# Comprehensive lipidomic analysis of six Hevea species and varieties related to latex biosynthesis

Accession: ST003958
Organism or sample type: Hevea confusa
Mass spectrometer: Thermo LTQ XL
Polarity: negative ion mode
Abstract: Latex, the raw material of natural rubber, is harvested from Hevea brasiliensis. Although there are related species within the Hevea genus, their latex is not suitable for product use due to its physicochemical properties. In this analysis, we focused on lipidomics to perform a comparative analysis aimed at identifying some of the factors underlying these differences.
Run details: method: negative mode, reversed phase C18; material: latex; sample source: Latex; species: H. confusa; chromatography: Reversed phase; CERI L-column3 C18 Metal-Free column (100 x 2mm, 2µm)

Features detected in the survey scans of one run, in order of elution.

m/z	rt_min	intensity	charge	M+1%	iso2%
233.2	0.20	8.8e3	-	-	-
250.1	0.20	2.6e3	-	-	-
880.4	0.20	2.0e3	-	-	-
209.1	0.30	1.2e3	-	-	-
501.1	0.40	3.5e3	-	-	-
1262.7	0.50	2.4e3	-	-	-
250.2	0.58	2.5e3	-	-	-
250.1	0.60	2.0e3	-	-	-
233.2	0.77	8.5e3	-	-	-
501.1	0.84	3.5e3	-	-	-
880.4	0.85	2.5e3	-	-	-
249.1	0.93	1.4e4	-	-	-
1146.0	1.00	3.0e3	-	-	-
544.1	1.02	2.3e3	-	-	-
341.1	1.13	1.6e4	-	-	-
415.1	1.15	3.3e3	-	-	-
387.1	1.16	2.7e3	-	-	-
501.1	1.18	1.4e4	1	37	-
377.1	1.21	7.9e3	-	-	-
545.1	1.34	2.0e3	-	-	-
543.1	1.39	8.5e3	-	-	-
1146.0	1.39	2.2e3	-	-	-
544.1	1.43	2.0e3	-	-	-
233.2	1.61	6.5e3	-	-	-
543.0	1.66	6.9e3	-	-	-
387.0	1.73	2.6e3	-	-	-
641.1	1.76	1.3e4	-	-	-
543.1	1.83	7.1e3	-	-	-
1146.0	1.90	2.4e3	-	-	-
1122.3	2.01	3.0e3	-	-	-
210.9	2.09	1.5e3	-	-	-
250.2	2.14	2.6e3	-	-	-
233.2	2.25	7.5e3	-	-	-
543.1	2.32	8.0e3	-	-	-
425.1	2.35	4.0e3	-	-	-
501.1	2.42	7.6e3	-	-	-
250.1	2.42	2.1e3	-	-	-
1262.7	2.43	2.8e3	-	-	-
1122.3	2.45	3.3e3	-	-	-
502.1	2.47	2.6e3	-	-	-
250.1	2.61	3.0e3	-	-	-
249.1	2.69	1.5e4	1	20	-
544.1	2.74	3.0e3	-	-	-
387.0	2.80	2.5e3	-	-	-
538.1	2.83	2.5e3	-	-	-
233.2	2.90	7.3e3	-	-	-
219.8	2.90	2.2e3	-	-	-
543.1	2.95	8.1e3	-	-	-
880.4	3.05	2.5e3	-	-	-
1190.6	3.11	2.1e3	-	-	-
233.2	3.12	7.3e3	-	-	-
250.2	3.26	2.7e3	-	-	-
1262.7	3.42	2.3e3	-	-	-
233.1	3.45	6.4e3	-	-	-
1146.0	3.52	3.0e3	-	-	-
249.1	3.53	1.7e4	1	15	-
544.1	3.83	3.3e3	-	-	-
643.1	3.88	2.4e3	-	-	-
1129.3	3.89	7.6e3	-	-	-
543.1	3.91	8.4e3	-	-	-
1262.7	3.91	2.6e3	-	-	-
249.1	4.12	1.3e4	-	-	-
544.1	4.18	3.6e3	-	-	-
641.1	4.32	1.3e4	-	-	-
249.1	4.38	1.4e4	-	-	-
249.1	4.47	1.3e4	1	24	-
425.1	4.60	3.0e3	-	-	-
250.1	4.62	2.7e3	-	-	-
1146.0	4.80	2.8e3	-	-	-
250.1	4.81	3.1e3	-	-	-
1262.7	4.81	2.4e3	-	-	-
502.2	4.86	1.7e3	-	-	-
1190.6	4.88	2.0e3	-	-	-
249.1	4.90	1.5e4	-	-	-
981.1	4.90	1.9e3	-	-	-
1262.7	5.04	2.3e3	-	-	-
250.2	5.14	1.8e3	-	-	-
880.4	5.21	2.1e3	-	-	-
1163.1	5.21	1.8e3	-	-	-
223.5	5.24	1.4e3	-	-	-
543.1	5.38	9.4e3	1	37	-
641.1	5.40	1.2e4	-	-	-
1146.0	5.47	3.3e3	-	-	-
233.2	5.50	8.6e3	-	-	-
249.1	5.56	1.5e4	-	-	-
642.1	5.56	4.5e3	-	-	-
642.1	5.76	4.9e3	-	-	-
250.1	6.01	2.4e3	-	-	-
387.0	6.02	2.2e3	-	-	-
425.1	6.02	2.2e3	-	-	-
543.1	6.05	7.0e3	-	-	-
1262.7	6.06	2.3e3	-	-	-
543.1	6.11	7.6e3	-	-	-
880.4	6.15	2.3e3	-	-	-
250.2	6.26	2.1e3	-	-	-
544.0	6.39	3.2e3	-	-	-
1146.0	6.41	3.3e3	-	-	-
543.1	6.42	6.7e3	-	-	-
233.2	6.42	6.6e3	-	-	-
1262.7	6.45	2.2e3	-	-	-
